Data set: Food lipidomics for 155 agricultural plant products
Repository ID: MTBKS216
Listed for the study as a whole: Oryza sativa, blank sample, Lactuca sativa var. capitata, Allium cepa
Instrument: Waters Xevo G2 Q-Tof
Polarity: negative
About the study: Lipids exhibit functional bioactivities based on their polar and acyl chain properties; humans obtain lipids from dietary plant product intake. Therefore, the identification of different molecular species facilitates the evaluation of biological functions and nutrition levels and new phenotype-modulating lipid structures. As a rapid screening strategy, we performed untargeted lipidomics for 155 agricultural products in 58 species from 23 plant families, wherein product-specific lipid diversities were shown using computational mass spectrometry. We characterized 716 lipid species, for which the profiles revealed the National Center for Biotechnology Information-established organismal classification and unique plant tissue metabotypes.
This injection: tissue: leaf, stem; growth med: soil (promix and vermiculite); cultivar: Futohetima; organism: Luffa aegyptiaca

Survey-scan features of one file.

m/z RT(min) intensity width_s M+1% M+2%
221.8428 11.99 2.3e2 4 - -
101.9317 11.99 2.3e2 2 - -
937.5320 11.99 2.1e2 2 - -
951.5055 12.00 3.6e2 1 - -
697.4721 12.00 2.6e2 2 - -
113.0002 12.00 2.5e2 2 - -
320.7150 12.01 3.7e2 3 - -
732.4560 12.01 3.1e2 3 - -
197.8081 12.01 6.5e2 6 - -
121.0375 12.01 2.8e2 2 - -
142.8826 12.02 4.7e2 2 - -
159.9761 12.02 3.3e2 2 - -
219.8440 12.02 2.6e2 2 - -
148.0497 12.02 2.3e2 2 - -
110.0422 12.03 3.7e2 2 - -
199.8059 12.03 2.5e2 4 - -
754.4379 12.03 3.3e2 2 - -
136.0501 12.03 2.8e2 4 - -
130.0453 12.03 2.3e2 3 - -
951.5195 12.04 3.6e2 3 - -
243.9004 12.04 2.9e2 2 - -
694.4574 12.05 2.1e2 3 - -
112.9992 12.05 2.1e2 2 - -
182.8363 12.05 4.3e2 1 - -
231.9359 12.05 3.3e2 4 - -
144.8809 12.06 4.1e2 2 - -
778.4361 12.06 2.4e2 3 - -
177.8601 12.07 3.4e2 2 - -
124.0516 12.07 3.3e2 4 - -
197.8110 12.08 4.9e2 3 - -
162.8337 12.08 2.5e2 2 - -
694.4440 12.09 2.7e2 2 - -
937.5443 12.09 2.4e2 1 - -
144.8858 12.09 2.9e2 2 - -
144.8809 12.10 6.1e2 1 - -
195.8132 12.10 5.6e2 5 - -
219.8486 12.10 3.2e2 2 - -
106.0411 12.10 2.0e2 4 - -
729.4328 12.10 3.3e2 2 - -
756.4331 12.10 2.3e2 1 - -
